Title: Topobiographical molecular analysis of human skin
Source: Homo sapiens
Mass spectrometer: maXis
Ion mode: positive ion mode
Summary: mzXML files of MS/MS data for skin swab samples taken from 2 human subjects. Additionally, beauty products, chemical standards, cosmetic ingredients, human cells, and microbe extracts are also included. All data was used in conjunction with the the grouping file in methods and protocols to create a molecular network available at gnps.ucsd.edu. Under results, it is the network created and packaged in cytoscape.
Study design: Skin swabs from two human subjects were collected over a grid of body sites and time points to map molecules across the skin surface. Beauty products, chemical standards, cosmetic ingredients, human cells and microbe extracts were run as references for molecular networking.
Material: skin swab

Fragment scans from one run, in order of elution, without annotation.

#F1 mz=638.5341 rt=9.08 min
**> 50 %** 635.490	635.989	636.491
**20–50 %** 173.152	636.994
**5–20 %** 115.111	117.092	233.171	270.218	289.236	301.724	330.238	626.973	627.478	627.976	629.448	629.958	630.455
**≤ 5 %** 116.114	231.196	232.197	243.175	272.199	298.743	311.219	347.280	635.669	636.849

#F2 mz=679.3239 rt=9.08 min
**> 50 %** 365.136
**20–50 %** 337.105
**5–20 %** 338.107	366.139	439.206	663.443
**≤ 5 %** 95.086	107.971	108.086	164.078	200.859	216.843	250.199	261.101	298.735	307.105	327.079	367.143	383.144	415.819	440.207	495.265	607.559	664.456	666.187	676.966	677.411	677.487

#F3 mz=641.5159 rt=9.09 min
**> 50 %** 637.965	638.469	638.969
**20–50 %** 639.471
**5–20 %** 173.156	243.177	272.197	272.698	330.234	337.105	369.264	371.246	629.453	639.979
**≤ 5 %** 117.090	231.194	301.220	365.133	404.981	447.299	629.939	630.452	630.970	637.903

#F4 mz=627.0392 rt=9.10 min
**> 50 %** 115.112	117.091	173.154	243.176
**20–50 %** 174.155	231.196	232.199	233.173	269.718	272.198	291.212	298.739	299.244	327.761	356.779	415.828	430.283	487.322	624.781
**5–20 %** 116.111	281.243	307.750	328.263	337.107	338.103	385.806	463.366	625.126

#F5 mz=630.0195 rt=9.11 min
**> 50 %** 173.153	626.972	627.476
**20–50 %** 115.112	117.090	174.156	231.195	270.222	298.740	299.242	627.983	628.477
**5–20 %** 112.146	175.136	185.135	233.172	250.205	269.719	273.200	307.824	330.233	337.100	347.284	356.772	359.760	365.141	405.331	596.488

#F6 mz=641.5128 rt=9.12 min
**> 50 %** 637.965	638.469	638.969
**20–50 %** 639.471
**5–20 %** 173.154	243.177	629.455	629.951	639.971
**≤ 5 %** 115.110	174.158	185.134	214.156	231.194	233.172	255.155	272.199	301.716	330.239	365.133	371.239	429.281	447.292	487.323	630.457	630.960	637.822	638.839

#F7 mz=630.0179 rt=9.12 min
**> 50 %** 173.153	627.475
**20–50 %** 115.112	117.092	231.196	243.176	272.198	298.748	626.970	627.977	628.470
**5–20 %** 214.153	232.196	233.172	241.200	269.717	270.216	289.231	291.219	301.215	301.723	327.762	330.239	347.278	359.257	366.286	429.282	618.957

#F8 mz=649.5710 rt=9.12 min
**> 50 %** 337.105
**5–20 %** 338.107
**≤ 5 %** 173.153	225.879	226.962	232.164	233.113	233.171	251.175	255.237	261.108	307.150	339.108	356.772	365.147	366.133	397.276	603.938	631.419	640.464	640.982	641.999	643.019	645.947	646.452	646.942	647.462	647.789

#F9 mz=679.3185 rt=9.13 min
**> 50 %** 337.105	365.136
**20–50 %** 366.138
**5–20 %** 338.107
**≤ 5 %** 175.132	233.178	241.202	270.096	270.214	285.866	311.241	339.109	367.142	368.140	439.201	495.251	663.458	675.946	676.615	677.444

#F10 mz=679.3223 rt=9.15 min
**> 50 %** 337.105	365.136
**20–50 %** 366.138
**5–20 %** 338.108	367.141
**≤ 5 %** 173.152	233.086	239.150	279.193	283.262	285.265	298.742	301.221	327.063	333.814	359.756	365.086	365.314	368.139	384.148	405.333	422.430	444.822	489.332	641.949	655.953	663.452	677.478

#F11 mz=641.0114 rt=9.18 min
**> 50 %** 637.968	638.468
**20–50 %** 638.969
**5–20 %** 173.152	629.452	629.952	639.473
**≤ 5 %** 115.111	185.132	214.152	231.195	243.178	261.108	272.194	301.213	330.737	371.244	487.327	630.452	630.961	636.959	637.316	637.370	637.472	638.802

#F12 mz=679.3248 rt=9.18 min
**> 50 %** 337.105	365.135
**20–50 %** 366.141
**5–20 %** 338.110	367.142
**≤ 5 %** 173.151	174.139	191.033	214.157	218.080	219.073	231.194	285.272	292.908	340.105	364.777	365.062	383.141	389.233	399.145	440.219	473.351	492.839	619.575	634.325	663.448	676.589	677.471

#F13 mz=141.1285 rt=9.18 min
**> 50 %** 112.087
**20–50 %** 98.069
**5–20 %** 98.960

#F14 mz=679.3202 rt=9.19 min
**> 50 %** 365.136
**20–50 %** 337.105	366.139
**5–20 %** 338.108	367.143
**≤ 5 %** 107.968	243.098	283.260	339.112	395.376	495.271	551.311	676.466	677.462

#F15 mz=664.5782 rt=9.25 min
**> 50 %** 365.137	655.995
**20–50 %** 108.084	115.110	117.090	173.151	289.237	298.745	338.103	366.138	656.490	658.479	661.472	662.857
**5–20 %** 270.240	283.090	302.825	307.116	311.299	321.193	337.106	342.258	356.794	496.740	562.438	629.982	657.854	661.859

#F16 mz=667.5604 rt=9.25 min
**> 50 %** 664.512	665.015	665.510
**20–50 %** 365.135	666.020
**5–20 %** 115.113	117.091	118.091	153.093	173.154	231.193	234.177	251.156	269.714	269.865	293.893	298.742	325.187	353.071	371.240	384.291	385.805	655.994	656.009	656.023	656.996	665.087	665.818

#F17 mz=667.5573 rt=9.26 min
**> 50 %** 664.510	665.010	665.515
**20–50 %** 173.152	666.013
**5–20 %** 115.112	117.092	231.194	291.216	299.726	325.193	338.106	365.134	429.281	649.523	655.992	656.500	657.005	658.473	664.766
**≤ 5 %** 101.091	102.103	243.185	292.219	298.745	337.102	414.831	664.146

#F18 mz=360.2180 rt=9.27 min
**> 50 %** 163.075
**20–50 %** 105.033
**5–20 %** 106.036	107.966	164.079
**≤ 5 %** 104.867	106.915	119.087	128.953	192.943	247.161	315.189	343.160	358.249

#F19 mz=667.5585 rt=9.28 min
**> 50 %** 664.512	665.013
**20–50 %** 665.513	666.014
**5–20 %** 115.112	117.090	173.153	233.174	269.719	656.000	656.500	656.997	658.478	659.470
**≤ 5 %** 174.158	175.133	176.134	231.193	298.734	330.235	347.278	353.076	371.243	429.278	657.498	658.965	663.997	665.900

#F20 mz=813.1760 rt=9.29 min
**> 50 %** 809.609	810.116
**20–50 %** 173.153	365.136	810.619
**5–20 %** 115.111	171.104	176.144	231.195	243.943	273.699	291.210	295.261	309.227	321.279	338.098	377.196	381.343	455.324	480.411	546.381	588.762	615.697	767.227	801.612	809.707	811.111	811.624

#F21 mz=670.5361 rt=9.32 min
**> 50 %** 666.988	667.490	667.992
**5–20 %** 173.153	243.174	658.980	668.490
**≤ 5 %** 115.112	174.157	175.137	214.155	231.194	272.200	301.217	301.724	359.266	369.254	371.234	387.272	429.290	486.346	505.359	658.479	659.474	667.396	668.628	668.741	668.989

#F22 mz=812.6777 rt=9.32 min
**> 50 %** 365.137	809.610	810.120
**20–50 %** 115.110	173.154	233.171	366.140	810.619	811.112
**5–20 %** 117.094	174.140	175.131	289.233	293.246	337.114	354.841	367.136	469.319	480.381	488.321	498.404	578.417	802.264	804.760	805.274	809.273	809.530	810.713

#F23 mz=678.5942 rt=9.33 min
**> 50 %** 337.106	365.137
**5–20 %** 338.108	366.140
**≤ 5 %** 173.155	283.259	339.115	367.141	368.150	495.263	551.337	675.481	675.975	676.480	676.534	676.604

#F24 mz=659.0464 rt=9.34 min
**> 50 %** 173.153	656.000	656.503	656.998
**20–50 %** 115.111	117.092	174.159	175.134	214.153	231.195	233.172	269.720	289.242	298.740	299.244	301.220	327.759	328.261	657.514
**5–20 %** 241.203	243.174	283.260	291.216	309.281	311.294	330.242	429.278	501.890

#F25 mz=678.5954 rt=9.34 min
**> 50 %** 365.136
**20–50 %** 337.106
**5–20 %** 338.107	366.138
**≤ 5 %** 227.198	243.100	244.102	339.113	367.142	551.323	675.477	675.976	676.500

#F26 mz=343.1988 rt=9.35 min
**> 50 %** 163.076
**20–50 %** 105.033
**5–20 %** 97.101	106.041	162.962	164.079	213.115	215.137	328.222	340.359

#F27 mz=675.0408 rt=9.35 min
**> 50 %** 365.136
**20–50 %** 337.105
**5–20 %** 366.139
**≤ 5 %** 158.972	173.152	219.174	227.196	233.083	262.125	267.125	283.262	305.245	325.315	330.235	338.107	345.248	357.885	397.210	453.917	479.100	505.857	633.956	670.490	670.962	671.474	671.881	671.968	672.496

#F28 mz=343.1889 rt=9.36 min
**> 50 %** 163.075
**20–50 %** 105.032
**5–20 %** 106.038	164.078	165.083	341.261
**≤ 5 %** 107.966	121.098	123.943	129.989	149.066	162.947	166.085	188.227	208.924	211.171	309.200	327.203	341.163	341.402

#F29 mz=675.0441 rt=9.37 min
**> 50 %** 337.105	365.136
**5–20 %** 366.138
**≤ 5 %** 124.120	149.132	164.114	215.125	227.202	233.171	243.103	283.263	298.735	333.164	338.102	343.038	363.283	363.988	509.351	671.118	671.475	671.982	672.035	672.479	672.520	672.560	672.812	672.953	673.498

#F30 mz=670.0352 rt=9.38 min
**> 50 %** 666.989	667.490
**20–50 %** 667.992
**5–20 %** 115.113	173.152	272.196	658.977	668.492
**≤ 5 %** 141.114	214.156	231.194	232.200	301.220	301.716	331.200	359.251	427.298	429.284	487.324	489.336	601.438	619.442	658.479	659.472	659.978	666.009	666.510	667.628

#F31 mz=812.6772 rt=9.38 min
**> 50 %** 809.615	810.117	810.619
**20–50 %** 173.153	231.195	811.116
**5–20 %** 115.074	115.114	117.091	129.989	175.131	235.188	270.224	299.258	365.138	369.265	728.620	751.967	801.088	801.591	802.612
**≤ 5 %** 174.162	195.149	295.268	327.207	330.730	663.470	803.581

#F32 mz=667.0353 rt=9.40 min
**> 50 %** 664.510	665.011
**20–50 %** 665.513
**5–20 %** 117.091	173.153	655.997	656.497	658.470	658.972
**≤ 5 %** 115.111	118.094	131.107	157.121	214.160	231.194	233.176	243.178	269.719	272.196	298.741	327.762	353.079	656.997	657.500	658.004	663.495

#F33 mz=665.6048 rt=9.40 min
**> 50 %** 173.155	656.002	656.496
**20–50 %** 115.111	117.091	175.132	231.193	233.178	243.173	247.184	289.240	365.139	427.295	487.331	653.705	656.998	657.503	658.981	663.482	663.515
**5–20 %** 241.198	347.276	351.862	405.311	485.333	659.485	663.829

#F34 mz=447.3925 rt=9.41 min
**> 50 %** 149.024
**20–50 %** 167.032
**5–20 %** 121.029	141.163	150.024	168.036	307.193	365.135	433.200
**≤ 5 %** 121.067	129.100	142.169	151.095	169.038	195.130	207.882	223.115	242.935	261.112	299.901	335.859	366.070	366.133	380.214	382.890	403.059	409.358	445.304

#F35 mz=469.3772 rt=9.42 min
**> 50 %** 329.169	337.099
**20–50 %** 133.977	147.089	159.072	204.889	208.106	214.957	239.146	243.940	256.274	269.874	299.946	311.932	315.175	330.192	365.133	381.778	382.112	421.353	422.357	450.477

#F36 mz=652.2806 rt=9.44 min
**> 50 %** 337.103
**20–50 %** 338.108
**5–20 %** 339.110
**≤ 5 %** 111.081	156.069	199.163	203.159	207.100	231.190	233.161	283.257	289.241	291.158	306.907	309.881	318.022	335.043	336.245	365.133	379.257	405.321	450.024	486.912	497.862	648.970	649.475	650.502

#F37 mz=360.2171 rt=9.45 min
**> 50 %** 163.075
**5–20 %** 105.034	164.079
**≤ 5 %** 106.037	165.083

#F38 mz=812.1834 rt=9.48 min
**> 50 %** 809.614	810.116	810.617
**20–50 %** 173.153
**5–20 %** 101.097	115.113	175.136	203.168	231.195	233.174	236.954	283.262	284.273	291.251	317.185	365.135	367.326	388.853	429.286	533.934	580.911	764.263	795.560	801.104	808.295	809.528	809.703	810.205

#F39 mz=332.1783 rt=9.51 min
**> 50 %** 149.060
**20–50 %** 105.033
**5–20 %** 150.063
**≤ 5 %** 107.966	184.892	251.162	269.172	289.157	295.189	315.122

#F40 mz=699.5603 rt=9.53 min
**> 50 %** 696.010	696.511	697.012
**20–50 %** 697.512
**5–20 %** 173.152	487.329	687.498	698.005
**≤ 5 %** 115.110	117.093	174.154	214.184	231.195	264.189	272.198	309.283	310.283	359.188	387.298	429.282	445.314	448.292	563.380	614.158	619.446	688.007	688.501	697.110

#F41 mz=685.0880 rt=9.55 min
**> 50 %** 173.155	231.193
**20–50 %** 115.113	117.091	174.157	214.150	226.953	233.174	269.722	272.195	289.235	298.740	338.105	339.109	365.139	366.144	367.140	368.147	681.552	682.857	683.010	683.172
**5–20 %** 299.240	347.277	388.283	463.357	677.013	683.509

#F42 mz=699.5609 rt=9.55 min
**> 50 %** 696.010	696.511
**20–50 %** 697.011
**5–20 %** 697.513
**≤ 5 %** 115.112	117.089	163.074	173.154	174.159	231.197	243.180	301.223	310.288	311.218	313.194	365.134	370.260	445.320	485.352	544.394	687.496	688.004	695.822	696.390	698.010

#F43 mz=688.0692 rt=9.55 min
**> 50 %** 173.155	685.020	685.517
**20–50 %** 115.114	117.089	231.195	233.176	243.169	269.718	272.699	301.215	328.260	385.790	686.032	686.509
**5–20 %** 289.243	298.757	299.239	300.242	301.732	302.206	347.305	369.278	385.817	472.869	511.885	602.445	646.477

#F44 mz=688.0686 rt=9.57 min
**> 50 %** 685.015
**20–50 %** 115.111	173.154	233.175	298.742	685.522	686.012	686.528
**5–20 %** 115.075	117.093	159.141	234.180	269.714	272.201	289.236	299.246	300.239	301.220	327.769	328.258	330.236	330.752	367.281	423.334	444.332	684.183	684.488	684.786

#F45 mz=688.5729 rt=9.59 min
**> 50 %** 365.134	685.012	685.523	686.014
**20–50 %** 115.109	117.092	173.154	175.127	231.196	233.173	269.719	270.217	289.236	686.508	686.586
**5–20 %** 172.927	241.204	243.178	272.198	272.704	298.742	347.231	365.792	385.806	438.792	445.309	501.899	685.844

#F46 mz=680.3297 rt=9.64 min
**> 50 %** 337.104	365.136
**20–50 %** 366.138
**5–20 %** 338.109	367.142
**≤ 5 %** 117.090	173.152	174.158	175.172	186.124	191.113	215.151	229.955	233.180	244.182	292.204	299.247	305.192	306.127	339.110	360.269	373.813	389.277	434.131	492.769	606.957	660.652	664.480

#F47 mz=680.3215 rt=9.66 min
**> 50 %** 337.105	365.136
**5–20 %** 338.108	366.139
**≤ 5 %** 115.111	137.088	165.124	173.146	174.158	215.133	270.708	272.700	283.276	293.150	298.742	299.719	323.295	327.080	339.109	365.401	367.140	379.288	386.301	387.240	440.214	547.925	630.461	678.516

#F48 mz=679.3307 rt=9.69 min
**> 50 %** 337.104	365.135
**20–50 %** 366.138
**5–20 %** 338.107	367.139
**≤ 5 %** 141.116	175.138	180.894	185.119	214.155	265.159	269.721	270.704	272.198	309.084	313.198	316.241	364.893	400.294	435.827	475.850	477.356	550.390	598.442	606.457	668.000	677.448	677.599

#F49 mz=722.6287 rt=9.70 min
**> 50 %** 233.175	381.115
**20–50 %** 101.099	115.113	118.084	157.118	173.154	177.082	184.897	192.942	216.170	229.952	243.939	284.266	289.241	357.283	379.909	382.139	387.059	486.412	617.281	619.452	714.043	714.531	715.515	716.517	719.584	720.117

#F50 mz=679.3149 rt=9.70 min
**> 50 %** 337.104	365.136
**20–50 %** 366.141
**5–20 %** 338.110	367.140
**≤ 5 %** 105.036	134.998	142.112	173.154	242.925	243.096	244.104	276.148	284.126	284.262	301.214	339.111	340.759	343.222	368.138	414.819	447.295	502.392	541.406	551.398	559.424	663.457	677.608

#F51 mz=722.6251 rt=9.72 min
**> 50 %** 115.112	173.155	381.107	720.643
**20–50 %** 117.090	163.073	231.195	233.173	234.184	250.211	255.936	283.269	289.201	290.245	292.224	328.759	337.098	356.828	365.128	379.921	543.392	679.452	714.545	716.519	719.482	719.538	719.876	721.044
